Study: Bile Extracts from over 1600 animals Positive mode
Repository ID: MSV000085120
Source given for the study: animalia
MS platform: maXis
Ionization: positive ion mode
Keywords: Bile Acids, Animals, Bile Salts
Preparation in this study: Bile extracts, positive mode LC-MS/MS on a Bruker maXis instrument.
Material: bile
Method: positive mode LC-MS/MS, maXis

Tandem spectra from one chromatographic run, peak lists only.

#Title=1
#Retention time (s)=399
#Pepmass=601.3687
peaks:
104.1094 <5> / 109.1038 <4> / 123.1190 <4> / 147.1196 <7> / 148.0089 <4> /
149.1346 <3> / 159.1144 <4> / 161.1358 <3> / 165.0945 <4> / 181.0069 <10> /
184.0754 <34> / 199.0206 <68> / 199.1482 <5> / 200.0236 <7> / 217.0305 <100> /
218.0243 <3> / 219.2058 <3> / 227.1733 <3> / 229.1893 <3> / 261.0328 <4> /
261.1087 <4> / 261.2212 <4> / 305.2473 <6> / 313.2717 <3> / 341.3051 <7> /
342.2699 <3> / 367.3395 <13> / 368.3380 <6> / 379.2960 <4> / 385.3415 <5> /
425.3275 <5> / 443.3389 <11> / 473.3009 <5> / 487.2752 <3> / 504.3251 <4> /
526.2954 <5>

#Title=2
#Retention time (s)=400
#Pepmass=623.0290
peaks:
125.9927 <8> / 168.0004 <4> / 184.0722 <58> / 248.9672 <4> / 274.9228 <4> /
289.9348 <7> / 290.9270 <5> / 291.9375 <5> / 309.9569 <5> / 313.2700 <6> /
316.9388 <4> / 329.9467 <4> / 331.9505 <15> / 333.9447 <4> / 341.3090 <5> /
351.9595 <11> / 352.9496 <4> / 353.9534 <9> / 371.9699 <4> / 391.9665 <4> /
393.9687 <25> / 395.9672 <6> / 413.9768 <12> / 415.9756 <10> / 455.9859 <22> /
457.9806 <8> / 475.9897 <19> / 477.9872 <38> / 478.9884 <9> / 493.9977 <5> /
540.0043 <100> / 541.0057 <15> / 558.0145 <29> / 559.0112 <4> / 602.0150 <4> /
623.0331 <98>

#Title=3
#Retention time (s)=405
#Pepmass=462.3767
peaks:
95.0818 <5> / 103.0371 <4> / 104.1120 <5> / 109.1031 <4> / 113.0041 <4> /
114.0810 <3> / 117.0693 <3> / 119.0847 <4> / 137.0447 <5> / 137.1309 <3> /
142.0880 <7> / 150.1329 <3> / 160.0971 <11> / 161.1104 <5> / 161.1336 <4> /
163.1455 <3> / 178.0552 <4> / 178.1070 <100> / 179.1105 <6> / 184.0733 <38> /
185.1377 <4> / 196.1162 <93> / 197.0939 <3> / 197.1216 <12> / 279.1974 <3> /
298.3115 <9> / 313.1018 <3> / 336.3012 <3> / 364.3296 <6> / 365.3209 <3> /
406.3578 <4> / 426.3612 <4> / 432.3584 <5> / 444.3565 <30> / 445.3736 <9> /
460.3171 <4>

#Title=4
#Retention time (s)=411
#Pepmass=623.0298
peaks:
165.0895 <11> / 166.0936 <5> / 184.0723 <67> / 245.9352 <3> / 246.9209 <4> /
247.9330 <4> / 269.9407 <4> / 287.9462 <5> / 289.9417 <7> / 292.9273 <4> /
311.9460 <4> / 329.9568 <9> / 331.9523 <15> / 332.9464 <4> / 341.3020 <4> /
351.9559 <8> / 352.9351 <4> / 353.9541 <6> / 354.9236 <4> / 371.9651 <4> /
373.9780 <4> / 393.9205 <5> / 393.9699 <22> / 395.9645 <5> / 411.9803 <5> /
413.9697 <11> / 415.9684 <12> / 455.9895 <17> / 457.9831 <12> / 475.9941 <24> /
477.9868 <41> / 540.0065 <100> / 541.0004 <11> / 558.0174 <32> / 559.0081 <4> /
623.0311 <100>

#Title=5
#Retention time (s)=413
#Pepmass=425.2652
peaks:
95.0863 <7> / 98.9899 <12> / 104.0862 <5> / 109.0997 <5> / 112.9982 <5> /
124.9999 <12> / 135.0952 <7> / 138.0977 <5> / 148.9946 <5> / 149.0986 <7> /
151.0763 <5> / 156.0706 <5> / 157.1001 <5> / 173.0833 <5> / 184.0718 <100> /
185.0807 <5> / 185.1307 <5> / 198.1450 <6> / 220.2010 <5> / 281.1236 <7> /
313.2525 <10> / 319.3144 <5> / 329.2552 <5> / 334.2891 <13> / 335.3035 <20> /
336.3050 <6> / 344.2879 <5> / 345.2887 <5> / 347.2952 <7> / 354.1774 <5> /
389.3179 <9> / 390.3353 <6> / 407.3248 <10> / 422.3690 <9> / 423.3725 <11> /
425.2693 <13>

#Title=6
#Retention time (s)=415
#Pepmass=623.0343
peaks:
184.0732 <54> / 186.0762 <24> / 269.9370 <6> / 269.9918 <5> / 274.9435 <4> /
280.0686 <4> / 289.9202 <5> / 289.9463 <6> / 290.0050 <4> / 291.9429 <4> /
311.9434 <4> / 313.2725 <5> / 329.9603 <4> / 331.9447 <12> / 333.9384 <5> /
341.3061 <5> / 351.9525 <10> / 353.9561 <6> / 373.9420 <4> / 393.9663 <26> /
395.9629 <7> / 413.9738 <16> / 415.9716 <11> / 433.9904 <5> / 455.9860 <14> /
457.9830 <7> / 475.9929 <25> / 477.0034 <4> / 477.9897 <30> / 478.9895 <6> /
540.0042 <93> / 540.9943 <10> / 557.9314 <4> / 558.0185 <26> / 559.0203 <4> /
623.0312 <100>

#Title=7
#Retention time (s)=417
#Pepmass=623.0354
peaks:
184.0720 <37> / 186.0763 <31> / 247.9339 <5> / 269.9404 <5> / 274.9265 <5> /
287.9550 <5> / 289.9424 <9> / 289.9944 <4> / 290.9304 <6> / 291.9390 <6> /
309.9527 <4> / 329.9581 <4> / 331.9541 <13> / 333.9471 <5> / 341.1866 <5> /
341.3031 <9> / 347.1963 <14> / 351.9580 <7> / 353.9518 <5> / 393.9701 <20> /
395.9716 <4> / 413.9667 <15> / 415.9697 <12> / 416.9529 <6> / 455.9904 <21> /
457.9822 <7> / 475.9974 <29> / 477.9907 <39> / 478.9876 <7> / 539.9162 <12> /
540.0054 <100> / 540.9955 <12> / 557.9375 <4> / 558.0173 <25> / 559.0041 <4> /
623.0328 <92>

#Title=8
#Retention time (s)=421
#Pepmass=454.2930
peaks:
95.0819 <7> / 103.0677 <6> / 109.0976 <9> / 113.0017 <5> / 119.0786 <5> /
123.1194 <6> / 124.9855 <5> / 125.0000 <6> / 135.1220 <5> / 139.0710 <6> /
152.0437 <5> / 155.0023 <7> / 159.0748 <5> / 161.1360 <7> / 164.0238 <5> /
165.1209 <8> / 165.1602 <5> / 171.0888 <5> / 178.1339 <5> / 180.9490 <5> /
184.0731 <100> / 185.0752 <13> / 189.1646 <6> / 197.1425 <6> / 198.0748 <6> /
240.1021 <7> / 247.0759 <5> / 282.2823 <15> / 313.2715 <65> / 314.2321 <6> /
314.2625 <8> / 323.0388 <5> / 388.3004 <6> / 420.2562 <6> / 422.3635 <9> /
452.3306 <8>

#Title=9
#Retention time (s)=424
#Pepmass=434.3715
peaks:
152.0817 <6> / 153.0396 <16> / 153.0874 <2> / 154.0182 <3> / 154.0958 <3> /
164.0803 <3> / 184.0708 <9> / 364.3322 <4> / 378.3498 <25> / 379.3447 <4> /
402.2202 <2> / 402.3466 <100> / 403.2947 <5> / 403.3492 <36> / 404.3580 <5> /
434.3712 <28>

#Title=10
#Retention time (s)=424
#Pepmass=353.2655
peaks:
95.0747 <3> / 109.1019 <4> / 123.0797 <3> / 124.9785 <4> / 125.0000 <10> /
153.0227 <3> / 154.9680 <4> / 162.0588 <3> / 162.1078 <3> / 183.1202 <3> /
184.0194 <3> / 184.0714 <100> / 185.0744 <11> / 208.1469 <4> / 249.2477 <3> /
256.2691 <6> / 264.2651 <23> / 265.2686 <6> / 283.1221 <4> / 293.2153 <3> /
308.1354 <3> / 336.3200 <3>

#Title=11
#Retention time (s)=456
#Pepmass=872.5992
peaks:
184.0726 <27> / 689.5329 <100> / 690.5359 <44> / 691.5381 <9> / 813.5262 <76> /
814.5280 <35> / 815.5305 <10> / 872.6006 <56>

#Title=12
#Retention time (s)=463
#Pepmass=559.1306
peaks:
167.0578 <1> / 184.0725 <1> / 223.0636 <7> / 224.0643 <4> / 225.0473 <9> /
226.0439 <5> / 227.0413 <8> / 228.0415 <1> / 229.0215 <1> / 266.9980 <1> /
268.0000 <1> / 268.9896 <1> / 283.0512 <1> / 285.0101 <4> / 286.0096 <3> /
287.0056 <6> / 288.0069 <1> / 288.9991 <1> / 299.0618 <6> / 300.0609 <5> /
301.0583 <9> / 302.0579 <3> / 303.0239 <2> / 303.0597 <1> / 304.0153 <1> /
305.0165 <1> / 355.0685 <3> / 356.0651 <3> / 357.0657 <8> / 358.0665 <4> /
359.0645 <2> / 361.0289 <1> / 373.0965 <1> / 374.0976 <1> / 375.0729 <1> /
559.1305 <100>

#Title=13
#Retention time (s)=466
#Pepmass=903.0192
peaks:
104.1078 <2> / 178.0363 <1> / 184.0729 <57> / 185.0749 <6> / 360.9688 <3> /
468.8443 <2> / 473.8571 <1> / 544.2475 <1> / 627.2324 <3> / 628.2326 <6> /
629.2372 <2> / 636.7594 <36> / 637.7599 <6> / 715.5336 <4> / 716.5455 <5> /
717.4760 <1> / 717.5488 <2> / 719.4680 <1> / 721.4968 <1> / 753.1204 <1> /
775.0472 <1> / 775.0919 <3> / 776.1252 <1> / 839.5126 <2> / 839.5435 <3> /
840.5433 <4> / 841.4865 <1> / 898.6128 <2> / 898.6473 <2> / 899.6282 <4> /
900.6143 <2> / 903.0201 <100>

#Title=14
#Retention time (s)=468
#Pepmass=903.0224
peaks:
124.9992 <2> / 146.9769 <2> / 184.0172 <2> / 184.0719 <82> / 185.0765 <10> /
314.9640 <2> / 360.9672 <4> / 468.8445 <3> / 469.8577 <2> / 473.8545 <2> /
508.8515 <2> / 546.3284 <2> / 627.1694 <2> / 627.2285 <5> / 628.2295 <6> /
629.2035 <2> / 629.2457 <4> / 636.6249 <3> / 636.7590 <41> / 637.7678 <6> /
653.4889 <2> / 715.5526 <5> / 716.5513 <7> / 717.5118 <2> / 717.5655 <3> /
721.5098 <3> / 775.0577 <2> / 775.1323 <4> / 839.5296 <3> / 840.5380 <6> /
841.4711 <2> / 841.5675 <2> / 898.6263 <3> / 899.6375 <3> / 900.6257 <2> /
903.0231 <100>

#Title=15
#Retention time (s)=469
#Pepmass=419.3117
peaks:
125.0003 <4> / 169.0680 <5> / 173.0297 <5> / 175.1091 <5> / 184.0745 <32> /
185.0739 <5> / 230.1337 <4> / 252.1761 <4> / 335.1635 <4> / 399.2632 <4> /
416.3021 <4> / 417.2906 <6> / 419.3115 <100>

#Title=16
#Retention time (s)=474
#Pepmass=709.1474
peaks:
124.9995 <1> / 146.9920 <1> / 167.0549 <2> / 184.0718 <43> / 185.0764 <5> /
186.0753 <1> / 223.0618 <6> / 224.0599 <2> / 225.0508 <4> / 226.0450 <2> /
227.0441 <2> / 287.0041 <2> / 299.0608 <7> / 300.0621 <5> / 301.0637 <4> /
302.0340 <1> / 302.0592 <1> / 355.0243 <1> / 355.0698 <4> / 356.0727 <3> /
357.0707 <6> / 358.0740 <2> / 359.0183 <2> / 360.0265 <1> / 361.0297 <2> /
362.0185 <1> / 363.2504 <2> / 373.0760 <2> / 375.0770 <1> / 430.0916 <2> /
431.0628 <1> / 431.0899 <2> / 432.0846 <1> / 707.1898 <1> / 707.4896 <1> /
709.1489 <100>

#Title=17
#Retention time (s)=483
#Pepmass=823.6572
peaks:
146.9816 <17> / 184.0730 <100> / 185.0772 <6> / 313.2737 <3> / 423.3197 <59> /
424.3245 <14> / 425.3307 <3> / 441.2751 <3> / 441.3330 <18> / 442.3358 <5> /
505.2291 <2> / 637.3008 <2> / 637.4802 <82> / 638.4822 <52> / 639.4919 <23> /
640.4929 <6> / 641.4802 <3> / 643.4925 <5> / 761.4736 <38> / 762.4780 <26> /
763.4825 <12> / 764.4968 <3> / 765.4857 <2> / 767.4858 <2> / 804.5610 <3> /
805.5555 <3> / 820.5455 <17> / 821.5471 <16>

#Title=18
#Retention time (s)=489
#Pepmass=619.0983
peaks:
135.1152 <2> / 167.0576 <2> / 184.0720 <5> / 223.0699 <2> / 224.0664 <2> /
227.0349 <3> / 250.2556 <4> / 264.2301 <2> / 264.2657 <13> / 265.2591 <2> /
265.2755 <2> / 282.2786 <2> / 291.9373 <2> / 329.9572 <2> / 333.9493 <2> /
344.9798 <2> / 345.9881 <2> / 361.0253 <2> / 371.9736 <2> / 393.9647 <4> /
413.9754 <4> / 415.9104 <2> / 415.9669 <5> / 417.0343 <2> / 455.9813 <4> /
456.9877 <2> / 457.9850 <2> / 476.0016 <5> / 476.9978 <2> / 477.9864 <16> /
493.9733 <2> / 496.0008 <2> / 540.0090 <26> / 541.0086 <3> / 558.0204 <7> /
619.0972 <100>

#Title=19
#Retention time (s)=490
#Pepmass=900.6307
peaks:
104.1080 <4> / 146.9855 <3> / 175.0942 <2> / 184.0726 <100> / 185.0781 <4> /
341.3156 <2> / 437.2015 <2> / 469.2704 <2> / 651.3932 <4> / 714.5352 <2> /
716.3734 <2> / 717.4625 <9> / 717.5656 <52> / 718.4403 <3> / 718.5614 <24> /
719.5471 <6> / 820.5580 <3> / 831.0767 <2> / 839.5292 <2> / 840.5708 <2> /
841.1984 <2> / 841.4154 <6> / 841.5573 <38> / 842.4077 <4> / 842.5596 <17> /
843.5074 <3> / 843.5664 <7> / 897.5046 <3> / 898.4958 <2> / 898.5897 <3> /
900.6259 <24>

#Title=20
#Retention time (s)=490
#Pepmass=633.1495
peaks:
167.0556 <1> / 223.0626 <3> / 224.0634 <2> / 225.0453 <3> / 226.0447 <1> /
227.0401 <2> / 250.2533 <1> / 264.2664 <1> / 285.0091 <3> / 286.0061 <1> /
287.0050 <2> / 299.0603 <3> / 300.0612 <2> / 301.0573 <4> / 302.0593 <1> /
303.0221 <1> / 305.0154 <1> / 355.0675 <3> / 356.0671 <3> / 357.0664 <7> /
358.0654 <2> / 359.0252 <1> / 359.0603 <1> / 360.0290 <1> / 361.0239 <2> /
362.0242 <1> / 371.0981 <1> / 372.0997 <1> / 373.0963 <1> / 374.0894 <1> /
375.0793 <1> / 431.0893 <1> / 633.1493 <100>

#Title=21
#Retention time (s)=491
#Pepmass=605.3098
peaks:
95.0726 <2> / 138.0581 <3> / 141.0155 <2> / 149.0434 <2> / 165.0914 <49> /
178.0891 <3> / 184.0742 <14> / 196.1010 <2> / 199.0234 <7> / 212.0466 <2> /
220.1374 <2> / 223.0619 <3> / 225.0217 <3> / 255.1567 <2> / 257.0476 <2> /
264.2545 <2> / 282.2700 <3> / 283.2597 <2> / 285.0174 <7> / 355.0670 <6> /
358.9922 <2> / 359.9850 <2> / 367.2575 <2> / 503.2302 <3> / 504.2531 <5> /
562.2953 <3> / 563.1005 <3> / 563.2627 <100> / 564.1691 <2> / 564.2645 <41> /
565.2610 <9> / 566.2775 <2> / 572.3978 <2> / 589.3689 <2> / 602.4899 <3> /
605.3111 <95>

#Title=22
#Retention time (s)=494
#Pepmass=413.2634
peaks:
105.0682 <3> / 109.1009 <6> / 111.1190 <3> / 135.0627 <3> / 149.1336 <4> /
156.9940 <3> / 170.9876 <3> / 171.0063 <6> / 176.1465 <3> / 184.0098 <3> /
184.0710 <13> / 189.0147 <45> / 190.0208 <6> / 201.1630 <4> / 202.1184 <3> /
207.2173 <3> / 211.1459 <3> / 219.2049 <4> / 234.1583 <3> / 235.1201 <3> /
239.1848 <3> / 247.2264 <3> / 299.2738 <3> / 301.0789 <3> / 301.1364 <69> /
302.1390 <9> / 303.1552 <3> / 319.1600 <3> / 332.2613 <3> / 334.1741 <3> /
342.1503 <3> / 379.3372 <5> / 388.2564 <3> / 397.2870 <3> / 397.3449 <5> /
413.2612 <100>

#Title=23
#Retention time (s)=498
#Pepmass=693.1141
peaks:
98.9820 <3> / 104.1073 <3> / 124.9977 <3> / 146.9729 <2> / 158.9704 <3> /
167.0509 <4> / 168.0477 <4> / 184.0441 <6> / 184.0713 <56> / 185.0741 <7> /
216.9210 <4> / 225.0392 <3> / 226.0462 <2> / 227.0546 <2> / 239.0892 <4> /
240.0955 <5> / 241.0968 <5> / 270.9734 <2> / 275.1971 <2> / 299.0584 <7> /
300.0601 <3> / 301.0619 <3> / 301.1345 <4> / 360.2623 <3> / 360.3185 <8> /
416.0282 <2> / 417.0292 <3> / 419.9938 <2> / 420.9966 <3> / 463.9425 <2> /
480.9586 <2> / 492.0409 <2> / 689.6157 <3> / 690.6460 <2> / 691.5081 <4> /
693.1161 <100>

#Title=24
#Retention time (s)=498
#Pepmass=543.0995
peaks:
104.1102 <7> / 135.0018 <12> / 146.9825 <10> / 184.0705 <20> / 192.0983 <6> /
223.0599 <13> / 224.0638 <8> / 225.0426 <25> / 226.0759 <7> / 227.0181 <11> /
256.2395 <11> / 256.2648 <28> / 257.2566 <8> / 274.2731 <6> / 283.0506 <6> /
283.2687 <10> / 284.2775 <10> / 299.0597 <7> / 300.0610 <8> / 302.0660 <6> /
311.2931 <30> / 312.3078 <10> / 348.2165 <8> / 364.3271 <6> / 365.3361 <7> /
485.2341 <8> / 485.2689 <10> / 487.2783 <17> / 512.4667 <12> / 513.4359 <8> /
540.3591 <6> / 540.3895 <6> / 540.4510 <7> / 540.5491 <36> / 541.5261 <21> /
543.0989 <100>

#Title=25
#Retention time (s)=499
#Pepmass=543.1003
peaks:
103.0759 <5> / 104.1076 <4> / 117.0760 <3> / 134.9964 <3> / 146.9802 <6> /
184.0712 <7> / 223.0545 <3> / 224.0581 <3> / 226.0413 <3> / 256.2637 <20> /
257.2619 <3> / 271.2095 <6> / 271.2627 <100> / 272.2621 <16> / 276.1711 <4> /
283.2502 <3> / 284.2379 <3> / 284.2875 <6> / 289.2766 <3> / 300.0631 <3> /
301.0430 <4> / 301.0646 <6> / 311.2922 <14> / 312.2934 <6> / 339.2757 <5> /
485.2615 <4> / 487.2040 <2> / 487.2781 <9> / 502.3639 <2> / 512.4231 <4> /
512.4663 <3> / 514.4077 <3> / 514.4683 <2> / 540.5331 <10> / 541.5359 <3> /
543.1001 <30>

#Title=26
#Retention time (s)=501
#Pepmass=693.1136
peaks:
105.0698 <2> / 123.0471 <1> / 146.9874 <1> / 177.0932 <2> / 184.0730 <28> /
185.0733 <5> / 186.0796 <2> / 204.0807 <2> / 216.9124 <1> / 223.0642 <2> /
224.0515 <1> / 225.0646 <2> / 226.0395 <1> / 227.0359 <2> / 246.0981 <1> /
264.2498 <1> / 266.2441 <2> / 299.0568 <1> / 345.9748 <1> / 346.9729 <2> /
357.0726 <2> / 415.0224 <3> / 417.0249 <2> / 419.9740 <1> / 420.3853 <1> /
420.9845 <2> / 432.0672 <1> / 481.2820 <1> / 492.0493 <1> / 689.4816 <1> /
689.5316 <3> / 690.5089 <2> / 690.6622 <2> / 691.3429 <2> / 691.5167 <2> /
693.1166 <100>

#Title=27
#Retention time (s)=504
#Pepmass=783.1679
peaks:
146.9810 <4> / 184.0721 <100> / 185.0762 <11> / 186.0782 <4> / 223.0634 <2> /
355.0669 <4> / 356.0670 <2> / 357.0655 <3> / 361.0222 <3> / 781.2093 <3> /
783.1664 <99>

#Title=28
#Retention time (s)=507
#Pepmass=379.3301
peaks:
95.0790 <4> / 114.0476 <6> / 126.0395 <18> / 127.0358 <10> / 128.0419 <4> /
128.0574 <5> / 139.0508 <20> / 140.0468 <3> / 141.0667 <12> / 154.0644 <4> /
155.0798 <4> / 161.1008 <4> / 181.0856 <3> / 184.0757 <17> / 294.3105 <7> /
377.2876 <3> / 379.3302 <100>

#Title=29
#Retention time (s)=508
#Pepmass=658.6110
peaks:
100.0792 <4> / 107.0472 <4> / 114.0683 <5> / 162.0436 <3> / 167.0540 <3> /
172.1106 <3> / 173.1214 <3> / 182.1177 <3> / 183.1618 <5> / 184.0490 <4> /
184.0743 <17> / 211.1501 <3> / 257.2097 <3> / 262.2520 <3> / 264.2690 <6> /
304.2529 <3> / 338.3314 <4> / 375.2212 <4> / 377.1607 <4> / 459.2333 <3> /
487.2692 <3> / 495.4162 <4> / 517.3821 <5> / 520.5077 <4> / 521.4076 <7> /
521.4620 <19> / 616.3174 <3> / 627.5925 <3> / 658.6125 <100>

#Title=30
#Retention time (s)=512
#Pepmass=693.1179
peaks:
167.0587 <2> / 184.0739 <6> / 222.0811 <1> / 223.0632 <2> / 224.0654 <1> /
225.0435 <1> / 225.0596 <1> / 226.9538 <1> / 282.2470 <1> / 282.2780 <1> /
299.0594 <2> / 300.0706 <1> / 301.0576 <2> / 344.9692 <1> / 345.9815 <1> /
346.9609 <1> / 355.0684 <1> / 357.0355 <1> / 359.0214 <1> / 360.0099 <1> /
361.0308 <1> / 362.0317 <1> / 415.0233 <1> / 417.0302 <2> / 420.0050 <1> /
420.9901 <1> / 480.9281 <1> / 491.0589 <1> / 492.0605 <1> / 689.4845 <1> /
690.5588 <1> / 690.6490 <1> / 691.1685 <1> / 691.5024 <1> / 691.5572 <1> /
693.1179 <100>

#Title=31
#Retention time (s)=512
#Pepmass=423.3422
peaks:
121.1055 <5> / 184.0743 <9> / 254.2671 <5> / 380.2805 <6> / 390.3248 <6> /
421.3163 <5> / 421.3507 <6> / 423.3432 <100>

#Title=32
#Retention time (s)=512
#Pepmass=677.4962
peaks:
155.0670 <1> / 158.9626 <2> / 171.0560 <1> / 184.0736 <22> / 199.0860 <2> /
200.9439 <2> / 243.0836 <1> / 264.2761 <2> / 285.9656 <1> / 324.3204 <3> /
373.2132 <1> / 425.8665 <1> / 544.2249 <1> / 545.2642 <1> / 634.3542 <1> /
674.4924 <1> / 674.5766 <3> / 675.4515 <3> / 675.5303 <2> / 675.6147 <2> /
675.6564 <2> / 677.4955 <100>

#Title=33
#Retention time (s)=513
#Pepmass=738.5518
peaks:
109.0984 <5> / 110.1122 <3> / 142.0231 <3> / 146.9685 <5> / 147.1113 <4> /
164.0054 <6> / 175.1470 <3> / 184.0730 <47> / 185.0836 <4> / 186.0771 <3> /
237.2225 <4> / 311.2585 <13> / 313.2475 <3> / 330.2637 <3> / 367.2354 <5> /
368.2000 <2> / 464.2918 <3> / 537.4825 <3> / 544.2762 <3> / 553.3826 <3> /
559.4180 <4> / 576.4879 <5> / 593.4442 <3> / 594.4785 <3> / 597.4881 <20> /
598.4537 <4> / 598.4939 <10> / 680.4948 <4> / 682.5180 <3> / 683.4736 <3> /
735.2075 <4> / 735.4297 <3> / 735.4910 <5> / 736.5675 <3> / 736.6710 <6> /
738.5525 <100>

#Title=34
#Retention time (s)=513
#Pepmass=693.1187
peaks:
149.0450 <1> / 167.0575 <1> / 184.0743 <5> / 185.0719 <1> / 223.0657 <1> /
224.0634 <1> / 225.0622 <1> / 226.0477 <1> / 226.9551 <1> / 240.0991 <1> /
241.0935 <1> / 300.0657 <1> / 301.0613 <1> / 346.9812 <1> / 360.0335 <1> /
360.9884 <1> / 361.0151 <1> / 402.9839 <1> / 416.0288 <1> / 417.0362 <1> /
419.9948 <1> / 420.9920 <2> / 462.9369 <1> / 491.0535 <1> / 548.4777 <1> /
675.0977 <2> / 676.0833 <1> / 676.1196 <1> / 677.1129 <1> / 689.6132 <1> /
689.6519 <1> / 690.6307 <1> / 691.4432 <1> / 691.4985 <2> / 691.5422 <1> /
693.1165 <100>

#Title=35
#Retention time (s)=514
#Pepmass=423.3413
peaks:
98.9841 <6> / 184.0717 <10> / 184.8908 <6> / 220.1414 <5> / 255.0858 <7> /
323.2240 <5> / 328.2894 <6> / 394.2364 <5> / 423.3427 <100>

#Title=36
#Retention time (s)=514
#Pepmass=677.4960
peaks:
105.1129 <2> / 113.0975 <1> / 127.0377 <2> / 135.0078 <1> / 135.1152 <1> /
163.1461 <1> / 167.0556 <2> / 171.0556 <1> / 183.1003 <2> / 184.0728 <54> /
185.0523 <2> / 185.0725 <3> / 207.0944 <2> / 217.0827 <2> / 233.0933 <2> /
270.9441 <2> / 276.1128 <2> / 287.1541 <1> / 295.0919 <1> / 300.1965 <2> /
307.1917 <1> / 322.3097 <2> / 334.2631 <1> / 336.9120 <2> / 346.1383 <1> /
366.3273 <1> / 475.2739 <1> / 556.5950 <2> / 646.4902 <2> / 674.4123 <2> /
674.6702 <2> / 675.4665 <3> / 675.5295 <2> / 675.6128 <1> / 677.4955 <100>

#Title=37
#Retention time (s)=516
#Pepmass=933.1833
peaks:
146.9771 <5> / 167.0529 <4> / 184.0739 <22> / 226.9526 <6> / 286.9899 <6> /
297.0768 <6> / 324.9984 <5> / 344.9832 <5> / 355.0820 <4> / 357.0377 <4> /
359.0272 <4> / 360.0497 <4> / 374.0579 <4> / 416.0457 <4> / 417.0183 <5> /
417.0373 <5> / 419.0005 <4> / 429.0965 <4> / 613.4772 <7> / 615.4630 <5> /
617.4373 <4> / 623.5141 <4> / 626.5237 <4> / 707.1702 <6> / 708.1833 <4> /
709.1572 <4> / 737.4734 <9> / 738.4770 <4> / 751.1148 <4> / 796.5605 <6> /
797.5602 <4> / 798.5652 <14> / 800.4681 <3> / 800.5092 <6> / 929.5165 <4> /
933.1920 <100>

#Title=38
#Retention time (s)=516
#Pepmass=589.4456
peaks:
96.0415 <3> / 97.0378 <3> / 111.0384 <3> / 121.0666 <3> / 127.0350 <4> /
144.0598 <2> / 171.0649 <3> / 188.0743 <3> / 199.0955 <4> / 215.0866 <3> /
252.2680 <3> / 264.2370 <3> / 264.2705 <4> / 282.2487 <3> / 337.1544 <2> /
377.3577 <2> / 459.2570 <3> / 463.3044 <5> / 532.4645 <3> / 586.5225 <3> /
586.5751 <4> / 587.4862 <2> / 587.5533 <6> / 587.5907 <7> / 589.4429 <100>

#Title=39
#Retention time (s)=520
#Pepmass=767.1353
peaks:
146.9849 <1> / 167.0561 <2> / 168.0593 <1> / 184.0313 <1> / 184.0728 <10> /
185.0762 <1> / 223.0615 <2> / 224.0654 <1> / 225.0471 <1> / 227.0256 <1> /
240.0933 <1> / 285.0036 <1> / 299.0558 <2> / 300.0662 <2> / 301.0553 <2> /
355.0667 <2> / 356.0720 <2> / 357.0599 <2> / 358.0695 <1> / 415.0337 <1> /
416.0395 <1> / 417.0280 <1> / 418.9917 <2> / 419.9959 <2> / 420.9883 <2> /
421.9913 <1> / 476.9873 <1> / 490.0530 <1> / 491.0427 <1> / 623.5005 <1> /
707.1649 <2> / 709.1761 <1> / 764.6138 <1> / 765.5005 <1> / 765.5535 <1> /
767.1337 <100>

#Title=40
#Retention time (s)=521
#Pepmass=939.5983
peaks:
143.0837 <5> / 184.0729 <60> / 222.0751 <5> / 226.9446 <6> / 227.0391 <5> /
322.2144 <5> / 324.9907 <7> / 338.9661 <5> / 406.9720 <7> / 511.4320 <5> /
514.3133 <6> / 527.3790 <6> / 599.4236 <6> / 616.4972 <9> / 617.4097 <7> /
650.4006 <6> / 656.4073 <5> / 671.4678 <5> / 755.4924 <5> / 761.5218 <6> /
797.5381 <7> / 800.5230 <8> / 803.9413 <5> / 808.5228 <5> / 935.0863 <8> /
935.1879 <24> / 935.5951 <9> / 936.0724 <6> / 936.1273 <17> / 936.1876 <22> /
936.6316 <6> / 936.7214 <6> / 937.1610 <20> / 937.6012 <13> / 939.5890 <100>
